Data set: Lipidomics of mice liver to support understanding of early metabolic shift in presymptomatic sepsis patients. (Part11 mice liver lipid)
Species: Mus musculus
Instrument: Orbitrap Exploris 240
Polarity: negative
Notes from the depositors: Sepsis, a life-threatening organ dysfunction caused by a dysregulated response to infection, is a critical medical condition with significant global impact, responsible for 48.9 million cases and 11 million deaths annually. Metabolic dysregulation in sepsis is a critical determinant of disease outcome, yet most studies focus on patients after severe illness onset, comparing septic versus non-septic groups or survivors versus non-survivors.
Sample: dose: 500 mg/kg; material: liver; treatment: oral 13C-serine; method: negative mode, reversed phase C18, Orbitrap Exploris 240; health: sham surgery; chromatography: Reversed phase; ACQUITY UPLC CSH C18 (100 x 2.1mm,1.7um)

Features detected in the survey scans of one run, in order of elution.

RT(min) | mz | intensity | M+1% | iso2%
9.55 | 1023.199 | 1.5e5 | 65 | -
9.55 | 313.054 | 9.8e4 | - | -
9.55 | 977.170 | 9.6e4 | 85 | 77
9.55 | 947.180 | 9.0e4 | - | -
9.55 | 342.051 | 7.1e4 | - | -
9.55 | 971.203 | 6.7e4 | 96 | -
9.55 | 970.202 | 6.6e4 | - | -
9.59 | 255.822 | 1.1e5 | - | -
9.59 | 913.582 | 1.1e5 | 58 | -
9.59 | 212.911 | 8.1e4 | - | -
9.59 | 295.043 | 5.8e4 | - | -
9.60 | 492.109 | 7.0e4 | - | -
9.62 | 788.545 | 9.3e4 | 43 | -
9.62 | 1110.498 | 7.6e4 | - | -
9.62 | 1126.472 | 6.1e4 | - | -
9.63 | 653.477 | 2.0e5 | - | -
9.63 | 575.482 | 1.6e5 | - | -
9.63 | 585.520 | 1.1e5 | - | -
9.63 | 767.542 | 1.1e5 | 41 | -
9.63 | 997.522 | 6.3e4 | - | -
9.64 | 696.486 | 7.8e4 | - | -
9.65 | 512.166 | 3.7e5 | - | -
9.65 | 229.874 | 3.2e5 | - | -
9.65 | 522.195 | 3.1e5 | - | -
9.65 | 1041.523 | 2.9e5 | - | -
9.65 | 271.921 | 2.6e5 | - | -
9.65 | 778.561 | 2.0e5 | - | -
9.65 | 802.559 | 2.0e5 | - | -
9.65 | 421.226 | 1.8e5 | - | -
9.65 | 263.889 | 1.2e5 | - | -
9.65 | 326.187 | 7.4e4 | - | -
9.65 | 1049.455 | 7.2e4 | - | -
9.65 | 318.937 | 7.0e4 | - | -
9.65 | 981.469 | 6.8e4 | - | -
9.65 | 743.138 | 5.8e4 | - | -
9.66 | 766.539 | 2.4e5 | - | -
9.66 | 991.508 | 9.3e4 | - | -
9.66 | 1188.512 | 7.7e4 | - | -
9.66 | 576.484 | 6.0e4 | - | -
9.67 | 652.473 | 3.9e5 | - | -
9.67 | 912.549 | 2.8e5 | - | -
9.67 | 1053.539 | 2.8e5 | - | -
9.67 | 991.569 | 2.8e5 | - | -
9.67 | 875.509 | 1.8e5 | - | -
9.67 | 1056.471 | 1.8e5 | - | -
9.67 | 595.488 | 1.5e5 | 44 | -
9.67 | 928.522 | 1.4e5 | 47 | -
9.67 | 1058.554 | 1.3e5 | - | -
9.67 | 994.501 | 1.2e5 | - | -
9.67 | 277.184 | 9.7e4 | - | -
9.67 | 608.506 | 9.4e4 | - | -
9.67 | 536.504 | 9.3e4 | - | -
9.67 | 972.508 | 7.9e4 | 90 | -
9.67 | 1183.497 | 7.7e4 | - | -
9.67 | 999.522 | 7.1e4 | - | -
9.67 | 853.535 | 6.7e4 | - | -
9.68 | 1007.546 | 1.0e5 | - | -
9.68 | 1069.518 | 7.9e4 | - | -
9.68 | 1004.457 | 7.9e4 | - | -
9.68 | 1037.561 | 7.6e4 | - | -
9.68 | 227.496 | 7.2e4 | - | -
9.68 | 449.312 | 6.5e4 | - | -
9.68 | 654.480 | 6.1e4 | - | -
9.68 | 583.544 | 6.1e4 | - | -
9.70 | 491.359 | 3.2e5 | - | -
9.70 | 874.501 | 2.0e5 | - | -
9.70 | 1114.506 | 1.9e5 | 69 | -
9.70 | 203.074 | 1.3e5 | - | -
9.70 | 850.498 | 1.2e5 | - | -
9.70 | 996.516 | 1.0e5 | - | -
9.70 | 1084.554 | 8.6e4 | - | -
9.70 | 1013.088 | 8.2e4 | - | -
9.70 | 621.520 | 7.7e4 | - | -
9.70 | 1136.496 | 6.8e4 | - | -
9.71 | 845.566 | 3.8e5 | - | -
9.71 | 906.556 | 3.6e5 | 54 | 22
9.71 | 846.562 | 3.4e5 | 47 | 15
9.71 | 203.087 | 2.6e5 | - | -
9.71 | 939.560 | 2.4e5 | - | -
9.71 | 968.571 | 2.3e5 | 66 | -
9.71 | 1086.128 | 1.8e5 | - | -
9.71 | 1182.494 | 1.7e5 | - | -
9.71 | 1085.128 | 1.6e5 | - | -
9.71 | 925.588 | 1.4e5 | - | -
9.71 | 914.550 | 1.4e5 | - | -
9.71 | 988.567 | 1.3e5 | - | -
9.71 | 1051.459 | 9.4e4 | - | -
9.72 | 938.552 | 2.5e5 | - | -
9.72 | 848.497 | 2.4e5 | - | -
9.72 | 952.513 | 2.3e5 | 56 | -
9.72 | 974.521 | 2.0e5 | 55 | 43
9.72 | 1087.128 | 2.0e5 | 64 | 38
9.72 | 990.497 | 1.8e5 | - | -
9.72 | 1006.538 | 1.7e5 | - | -
9.72 | 1016.567 | 1.2e5 | 56 | -
9.72 | 1014.088 | 1.2e5 | 67 | -
9.72 | 1000.522 | 7.7e4 | 93 | -
9.72 | 979.460 | 5.9e4 | - | -
9.73 | 201.071 | 1.4e5 | - | -
9.73 | 1054.541 | 1.4e5 | 38 | -
9.73 | 1121.527 | 1.2e5 | - | -
9.73 | 344.135 | 7.6e4 | - | -
9.73 | 944.466 | 6.6e4 | - | -
9.74 | 871.581 | 2.7e5 | - | -
9.74 | 992.506 | 8.3e4 | - | -
9.74 | 461.116 | 8.0e4 | - | -
9.74 | 791.447 | 7.6e4 | - | -
9.74 | 313.078 | 6.8e4 | - | -
9.75 | 1050.455 | 1.7e5 | - | -
9.75 | 1059.563 | 1.2e5 | 63 | -
9.75 | 1045.517 | 1.1e5 | 57 | -
9.75 | 935.465 | 1.1e5 | - | -
9.75 | 861.535 | 1.1e5 | - | -
9.75 | 893.156 | 8.6e4 | - | -
9.75 | 938.473 | 7.8e4 | - | -
9.75 | 1058.485 | 7.8e4 | - | -
9.75 | 923.512 | 7.5e4 | - | -
9.76 | 888.504 | 2.8e5 | 56 | -
9.76 | 904.520 | 1.9e5 | 65 | -
9.76 | 936.469 | 1.2e5 | - | -
9.76 | 992.572 | 1.1e5 | - | -
9.76 | 942.487 | 1.0e5 | - | -
9.76 | 1068.510 | 8.4e4 | - | -
9.76 | 876.511 | 8.3e4 | - | -
9.76 | 915.553 | 8.2e4 | - | -
9.76 | 1113.505 | 7.4e4 | - | -
9.76 | 994.439 | 5.9e4 | - | -
9.77 | 986.555 | 2.3e5 | - | -
9.77 | 807.103 | 1.4e5 | 41 | -
9.77 | 1118.442 | 1.1e5 | 66 | -
9.77 | 895.155 | 1.0e5 | - | -
9.77 | 492.361 | 1.0e5 | - | -
9.77 | 970.574 | 8.2e4 | - | -
9.77 | 1036.559 | 7.6e4 | - | -
9.77 | 972.455 | 7.5e4 | - | -
9.77 | 989.571 | 7.1e4 | - | -
9.77 | 981.541 | 6.6e4 | 87 | -
9.77 | 1034.478 | 6.2e4 | - | -
9.77 | 291.200 | 6.0e4 | - | -
9.78 | 989.488 | 2.6e5 | - | -
9.78 | 927.517 | 2.6e5 | - | -
9.78 | 872.584 | 1.3e5 | - | -
9.78 | 849.501 | 1.3e5 | - | -
9.78 | 978.460 | 9.6e4 | - | -
9.78 | 977.471 | 5.9e4 | - | -
9.79 | 1120.523 | 1.9e5 | - | -
9.79 | 913.553 | 1.6e5 | - | -
9.79 | 1042.510 | 1.5e5 | 50 | 61
9.79 | 854.482 | 1.3e5 | - | -
9.79 | 916.484 | 9.2e4 | - | -
9.79 | 1072.445 | 7.1e4 | 47 | 55
9.79 | 445.238 | 6.6e4 | - | -
9.79 | 1005.465 | 5.9e4 | - | -
9.80 | 910.482 | 1.4e5 | 67 | -
9.80 | 1124.459 | 8.0e4 | - | -
9.80 | 894.157 | 7.1e4 | - | -
9.80 | 258.952 | 6.6e4 | - | -
9.81 | 980.536 | 1.1e5 | - | -
9.81 | 1057.475 | 1.1e5 | - | -
9.81 | 1250.483 | 8.9e4 | - | -
9.81 | 700.528 | 8.5e4 | 59 | -
9.81 | 1025.161 | 7.9e4 | 100 | 97
9.81 | 225.002 | 7.9e4 | - | -
9.81 | 1186.429 | 6.6e4 | - | -
9.81 | 1110.498 | 6.2e4 | 70 | -
9.81 | 1126.472 | 6.0e4 | - | -
9.84 | 504.135 | 1.0e5 | - | -
9.84 | 1037.120 | 7.5e4 | 97 | -
9.84 | 1071.167 | 6.8e4 | 104 | -
9.85 | 963.119 | 1.1e5 | 94 | 83
9.85 | 775.549 | 7.6e4 | - | -
9.85 | 884.542 | 6.7e4 | 73 | -
9.85 | 776.553 | 6.3e4 | - | -
9.86 | 948.593 | 1.1e5 | 64 | -
9.86 | 271.921 | 7.5e4 | - | -
9.87 | 1073.166 | 8.5e4 | - | -
9.87 | 1039.119 | 6.3e4 | - | -
9.88 | 221.842 | 3.1e5 | - | -
9.88 | 261.892 | 1.2e5 | - | -
9.88 | 492.109 | 1.1e5 | 33 | 97
9.88 | 212.911 | 6.5e4 | - | -
9.90 | 321.904 | 8.2e4 | - | -
9.90 | 310.870 | 6.7e4 | - | -
9.90 | 1010.565 | 6.4e4 | - | -
9.91 | 257.819 | 1.2e5 | - | -
9.91 | 342.051 | 6.2e4 | - | -
9.91 | 246.965 | 6.0e4 | - | -
9.92 | 508.876 | 1.3e5 | - | -
9.93 | 255.822 | 1.2e5 | - | -
9.93 | 502.859 | 1.2e5 | - | -
9.93 | 576.863 | 7.8e4 | - | -
9.95 | 294.885 | 1.1e5 | - | -
9.95 | 248.900 | 1.1e5 | - | -
9.95 | 430.860 | 6.5e4 | - | -
9.96 | 242.943 | 4.0e5 | 5 | -
9.96 | 440.889 | 2.3e5 | - | -
9.96 | 310.931 | 1.7e5 | - | -
9.96 | 570.846 | 1.2e5 | - | -
9.96 | 232.915 | 6.2e4 | - | -
9.97 | 378.918 | 1.4e5 | - | -
9.97 | 303.939 | 5.9e4 | - | -
9.98 | 372.901 | 1.8e5 | - | -
9.98 | 434.872 | 1.1e5 | - | -
9.98 | 638.833 | 7.3e4 | - | -
9.98 | 446.906 | 6.0e4 | - | -
10.01 | 207.837 | 2.3e5 | - | -
10.01 | 205.840 | 2.2e5 | - | -
10.01 | 215.868 | 2.0e5 | - | -
10.01 | 231.918 | 9.6e4 | - | -
10.01 | 209.834 | 7.1e4 | - | -
10.01 | 748.528 | 5.9e4 | 49 | -
10.02 | 217.866 | 1.3e5 | - | -
10.02 | 229.921 | 1.1e5 | - | -
10.02 | 834.526 | 6.8e4 | - | -
10.03 | 507.294 | 6.6e4 | - | -
10.03 | 366.911 | 6.0e4 | - | -
10.03 | 1019.182 | 5.8e4 | 77 | -
10.04 | 252.997 | 3.0e5 | - | -
10.04 | 300.003 | 6.8e4 | - | -
10.04 | 896.496 | 6.1e4 | - | -
10.06 | 983.206 | 6.7e4 | 89 | 83
10.07 | 1142.516 | 6.7e4 | - | -
10.07 | 979.527 | 6.4e4 | - | -
10.08 | 555.384 | 1.5e5 | 37 | -
10.08 | 1160.500 | 6.7e4 | - | -
10.09 | 1102.476 | 6.9e4 | - | -
10.09 | 1180.484 | 6.3e4 | - | -
10.10 | 915.560 | 2.5e5 | - | -
10.10 | 945.573 | 2.1e5 | 47 | 27
10.10 | 823.564 | 1.5e5 | 43 | -
10.10 | 1164.513 | 1.4e5 | 59 | -
10.10 | 805.103 | 1.3e5 | - | -
10.10 | 1226.483 | 1.2e5 | 67 | -
10.10 | 1012.559 | 1.1e5 | 65 | -
10.10 | 884.557 | 8.9e4 | 37 | -
10.10 | 967.510 | 8.8e4 | 54 | -
10.10 | 347.020 | 8.3e4 | - | -
10.10 | 743.139 | 7.2e4 | - | -
10.10 | 595.101 | 6.9e4 | - | -
10.10 | 940.509 | 6.8e4 | - | -
10.10 | 1087.500 | 6.8e4 | - | -
10.10 | 744.139 | 6.1e4 | 66 | -
10.11 | 847.581 | 3.2e5 | 57 | -
10.11 | 1034.554 | 2.0e5 | 88 | -
10.11 | 964.570 | 1.4e5 | 59 | -
10.11 | 201.071 | 9.3e4 | - | -
10.12 | 204.974 | 2.6e5 | - | -
10.12 | 1018.510 | 2.0e5 | 60 | 48
10.12 | 1044.510 | 1.4e5 | - | -
10.12 | 972.520 | 1.2e5 | 79 | -
10.12 | 963.558 | 9.9e4 | - | -
10.12 | 980.520 | 8.5e4 | 63 | -
10.12 | 203.082 | 8.3e4 | - | -
10.12 | 608.526 | 8.1e4 | - | -
10.12 | 1128.541 | 6.9e4 | - | -
10.12 | 843.568 | 6.2e4 | - | -
10.12 | 1094.522 | 6.1e4 | - | -
10.13 | 914.552 | 3.4e5 | - | -
10.13 | 950.524 | 2.6e5 | 57 | 42
10.13 | 944.570 | 2.5e5 | - | -
10.13 | 1158.495 | 2.0e5 | 64 | -
10.13 | 203.087 | 1.8e5 | - | -
10.13 | 491.359 | 1.6e5 | - | -
10.13 | 804.107 | 1.4e5 | - | -
10.13 | 862.595 | 1.2e5 | 56 | -
10.13 | 1046.517 | 1.0e5 | 56 | -
10.13 | 1017.523 | 8.1e4 | - | -
10.13 | 300.013 | 7.5e4 | - | -
10.14 | 875.145 | 3.6e5 | 81 | 74
10.14 | 1096.524 | 3.5e5 | 56 | 26
10.14 | 1090.506 | 2.6e5 | 62 | -
10.14 | 982.539 | 2.2e5 | 60 | -
10.14 | 803.105 | 1.6e5 | - | -
10.14 | 239.903 | 1.1e5 | - | -
10.14 | 1050.525 | 9.0e4 | 75 | -
10.14 | 770.570 | 8.0e4 | 60 | -
10.14 | 1089.504 | 8.0e4 | - | -
10.14 | 904.526 | 7.9e4 | - | -
10.14 | 1024.525 | 7.4e4 | - | -
10.14 | 1108.489 | 6.1e4 | 76 | -
10.15 | 271.007 | 2.0e5 | - | -
10.15 | 890.550 | 2.0e5 | 58 | -
10.15 | 992.566 | 1.8e5 | 48 | -
10.15 | 1060.554 | 1.0e5 | 73 | -
10.15 | 1112.497 | 1.0e5 | 79 | -
10.15 | 977.534 | 8.9e4 | - | -
10.15 | 1080.546 | 8.6e4 | - | -
10.15 | 535.288 | 8.6e4 | - | -
10.15 | 1007.164 | 8.6e4 | 100 | 98
10.15 | 976.523 | 8.1e4 | - | -
10.15 | 348.984 | 7.9e4 | - | -
10.15 | 1079.188 | 7.3e4 | 100 | -
10.15 | 849.587 | 6.6e4 | - | -
10.15 | 1174.467 | 5.8e4 | - | -
10.15 | 297.003 | 5.8e4 | - | -
10.16 | 883.556 | 2.4e5 | - | -
10.16 | 1030.541 | 2.0e5 | 26 | 28
10.16 | 966.505 | 1.5e5 | - | -
10.16 | 978.526 | 1.2e5 | - | -
10.16 | 1045.518 | 1.2e5 | - | -
10.16 | 1034.489 | 1.2e5 | 59 | -
10.16 | 1086.497 | 1.2e5 | - | -
10.16 | 897.153 | 1.1e5 | - | -
10.16 | 222.985 | 1.0e5 | - | -
10.16 | 916.564 | 1.0e5 | - | -
10.16 | 957.541 | 9.4e4 | 90 | 44
10.16 | 1074.528 | 8.4e4 | 72 | -
10.16 | 806.105 | 7.0e4 | - | -
10.16 | 1220.464 | 6.8e4 | - | -
10.16 | 1122.527 | 6.7e4 | - | -
10.16 | 417.207 | 6.2e4 | - | -
10.16 | 492.361 | 6.1e4 | - | -
10.17 | 203.978 | 7.2e4 | - | -
10.17 | 1216.454 | 6.9e4 | - | -
10.17 | 1080.478 | 6.6e4 | 46 | -
10.19 | 467.189 | 8.2e4 | - | -
10.19 | 1294.470 | 7.3e4 | 59 | -
10.19 | 1036.564 | 7.2e4 | - | -
10.19 | 1081.185 | 6.4e4 | - | -
10.19 | 1014.560 | 5.8e4 | - | -
10.20 | 956.536 | 1.6e5 | - | -
10.20 | 784.511 | 9.9e4 | - | -
10.20 | 257.955 | 8.2e4 | - | -
10.21 | 254.957 | 1.8e5 | - | -
10.22 | 858.612 | 1.1e5 | - | -
10.22 | 313.054 | 9.9e4 | - | -
10.22 | 391.031 | 5.8e4 | - | -
10.25 | 924.594 | 9.1e4 | - | -
10.25 | 308.908 | 8.3e4 | - | -
10.26 | 274.960 | 7.8e4 | - | -
10.27 | 249.978 | 3.2e5 | - | -
10.27 | 207.837 | 2.3e5 | - | -
10.27 | 217.866 | 1.6e5 | - | -
10.27 | 225.897 | 1.6e5 | - | -
10.27 | 263.889 | 8.7e4 | - | -
10.27 | 352.854 | 7.4e4 | - | -
10.27 | 205.988 | 6.0e4 | - | -
10.27 | 219.892 | 5.9e4 | - | -
10.28 | 294.885 | 1.0e5 | - | -
10.30 | 310.931 | 1.7e5 | - | -
10.30 | 209.834 | 7.4e4 | - | -
10.30 | 638.834 | 6.7e4 | - | -
10.30 | 232.915 | 5.9e4 | - | -
10.31 | 221.842 | 2.7e5 | - | -
10.31 | 205.840 | 2.4e5 | - | -
10.31 | 257.819 | 1.2e5 | - | -
10.31 | 255.822 | 1.2e5 | - | -
10.31 | 502.859 | 1.1e5 | - | -
10.31 | 576.863 | 7.7e4 | - | -
10.31 | 303.939 | 6.5e4 | - | -
10.32 | 226.966 | 8.3e4 | - | -
10.33 | 321.904 | 8.7e4 | - | -
10.34 | 570.846 | 1.1e5 | - | -
10.35 | 917.185 | 1.8e5 | 76 | 64
10.35 | 736.528 | 7.4e4 | - | -
10.36 | 494.106 | 1.1e5 | - | -
10.36 | 903.152 | 9.4e4 | 61 | 70
10.37 | 248.960 | 1.1e5 | - | -
10.37 | 920.184 | 7.3e4 | - | -
10.37 | 1292.388 | 5.8e4 | - | -
10.38 | 907.208 | 1.9e5 | 85 | 69
10.38 | 1087.126 | 1.6e5 | - | -
10.38 | 543.224 | 7.3e4 | - | -
10.38 | 1084.416 | 7.0e4 | - | -
10.39 | 1085.127 | 1.3e5 | - | -
10.39 | 1101.463 | 1.3e5 | - | -
10.39 | 986.472 | 9.2e4 | 55 | -
10.39 | 1078.464 | 9.0e4 | 86 | -
10.39 | 893.488 | 8.3e4 | - | -
10.39 | 967.492 | 8.0e4 | - | -
10.39 | 1023.449 | 6.0e4 | - | -
10.39 | 1168.118 | 5.9e4 | - | -
10.41 | 231.932 | 2.7e5 | - | -
10.41 | 819.156 | 1.8e5 | - | -
10.41 | 957.463 | 1.3e5 | - | -
10.41 | 1116.433 | 7.2e4 | - | -
10.41 | 227.496 | 6.9e4 | - | -
10.41 | 326.188 | 6.8e4 | - | -
10.42 | 491.359 | 2.1e5 | 44 | -
10.42 | 892.606 | 2.1e5 | 61 | -
10.42 | 949.510 | 1.7e5 | - | -
10.42 | 894.484 | 1.2e5 | - | -
10.42 | 1088.127 | 1.1e5 | 58 | -
10.42 | 960.473 | 8.4e4 | - | -
10.42 | 831.546 | 7.5e4 | - | -
10.43 | 825.500 | 3.3e5 | - | -
10.43 | 970.501 | 2.7e5 | - | -
10.43 | 967.192 | 1.2e5 | - | -
10.43 | 1156.412 | 1.1e5 | - | -
10.43 | 997.503 | 1.0e5 | - | -
10.44 | 766.612 | 3.7e5 | - | -
10.44 | 837.535 | 2.8e5 | - | -
10.44 | 817.156 | 2.4e5 | - | -
10.44 | 421.226 | 2.1e5 | - | -
10.44 | 818.159 | 2.1e5 | - | -
10.44 | 913.481 | 1.5e5 | - | -
10.44 | 970.440 | 1.4e5 | - | -
10.44 | 1086.129 | 1.4e5 | - | -
10.44 | 827.499 | 1.4e5 | - | -
10.44 | 972.514 | 1.1e5 | - | -
